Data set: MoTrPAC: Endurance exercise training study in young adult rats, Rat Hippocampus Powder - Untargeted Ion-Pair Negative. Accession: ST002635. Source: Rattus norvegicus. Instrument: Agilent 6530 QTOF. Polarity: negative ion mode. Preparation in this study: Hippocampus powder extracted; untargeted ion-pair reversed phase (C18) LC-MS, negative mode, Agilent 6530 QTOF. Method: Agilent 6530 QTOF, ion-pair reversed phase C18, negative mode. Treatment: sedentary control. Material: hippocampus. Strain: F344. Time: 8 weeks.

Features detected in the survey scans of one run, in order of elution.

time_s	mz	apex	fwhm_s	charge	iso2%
464	563.060	2.0e3	8	-	-
464	660.114	2.0e3	7	1	-
464	639.003	1.6e3	9	-	-
464	496.192	1.1e3	10	-	-
464	480.982	1.0e3	8	-	-
465	363.008	3.2e3	7	-	-
465	520.053	2.0e3	9	-	-
465	889.039	1.7e3	7	-	-
465	584.996	1.6e3	7	-	-
465	617.019	1.1e3	6	-	-
466	429.020	3.6e3	7	-	-
466	563.014	2.2e3	10	-	-
466	823.045	2.0e3	7	-	-
466	711.028	1.8e3	5	-	-
466	527.014	1.8e3	13	-	-
466	801.063	1.7e3	9	-	-
466	168.991	1.5e3	6	-	-
467	451.002	2.6e3	6	-	-
467	548.096	1.5e3	7	-	-
467	1015.023	9.6e2	8	-	-
468	733.016	1.2e3	6	-	-
470	775.033	1.8e3	8	-	-
470	887.051	1.5e3	6	-	-
470	702.134	1.4e3	7	-	-
470	967.022	1.2e3	7	-	-
471	503.001	2.2e3	7	1	-
471	553.048	2.2e3	5	-	-
471	797.021	1.6e3	8	-	-
471	511.037	1.2e3	7	-	-
471	1036.032	1.2e3	6	-	-
471	883.005	9.9e2	6	-	-
471	530.996	9.2e2	10	-	-
472	449.058	4.3e3	6	-	-
472	839.041	4.1e3	7	1	-
472	268.917	3.1e3	10	-	-
472	861.026	2.9e3	7	1	-
472	627.067	1.7e3	7	1	-
472	471.038	1.6e3	6	-	-
472	1040.037	1.5e3	24	-	-
472	1053.012	1.4e3	9	-	-
472	1031.030	1.4e3	6	-	-
472	599.986	1.1e3	6	-	-
472	560.199	1.1e3	8	-	-
472	483.005	1.1e3	9	-	-
472	96.970	9.8e2	11	-	-
472	481.017	9.6e2	6	-	-
473	420.999	3.5e3	7	-	-
473	429.988	2.2e3	7	-	-
473	427.014	2.1e3	7	-	-
473	767.021	2.0e3	5	-	-
473	1100.046	2.0e3	9	-	-
473	1185.057	1.9e3	6	1	-
473	405.031	1.8e3	7	-	-
473	1113.040	1.7e3	6	-	-
473	509.017	1.7e3	6	1	-
473	1009.049	1.7e3	6	-	-
473	423.969	1.5e3	7	-	-
473	1037.043	1.3e3	8	-	-
473	1135.018	1.3e3	5	-	-
473	745.030	1.2e3	7	-	-
473	776.013	1.1e3	6	-	-
473	706.988	1.1e3	8	-	-
473	713.013	1.0e3	7	-	-
473	536.991	1.0e3	7	-	-
473	939.993	9.6e2	17	-	-
473	606.984	9.5e2	6	-	-
473	958.992	9.3e2	5	-	-
473	1122.032	9.2e2	12	-	-
474	691.027	3.2e3	7	-	-
474	789.004	2.5e3	6	1	-
474	685.015	1.7e3	7	-	-
474	492.984	1.5e3	9	-	-
474	984.999	1.0e3	29	-	-
474	542.958	1.0e3	7	-	-
474	1116.006	9.9e2	6	-	-
475	769.988	1.4e3	11	-	-
475	746.980	1.1e3	7	-	-
478	1010.052	1.6e3	4	-	-
478	1032.035	1.3e3	7	-	-
479	607.027	4.4e3	6	-	-
479	717.018	3.8e3	6	-	-
479	1049.071	3.5e3	6	1	-
479	1065.043	2.8e3	7	-	-
479	1057.046	2.1e3	8	-	-
479	1044.062	2.0e3	6	-	-
479	1087.020	1.9e3	6	-	-
479	1019.049	1.7e3	7	-	-
479	817.999	1.5e3	7	-	-
479	1178.013	1.4e3	6	-	-
479	446.934	1.3e3	6	-	-
479	1094.024	1.2e3	15	-	-
479	923.985	1.1e3	10	-	-
479	1007.048	1.0e3	8	-	-
480	1077.083	1.3e3	5	-	-
481	1107.063	9.4e2	6	-	-
482	1043.059	3.0e3	8	-	-
482	517.000	2.5e3	8	-	-
482	431.986	2.0e3	6	-	-
482	866.986	1.8e3	6	-	-
482	532.014	1.8e3	6	-	-
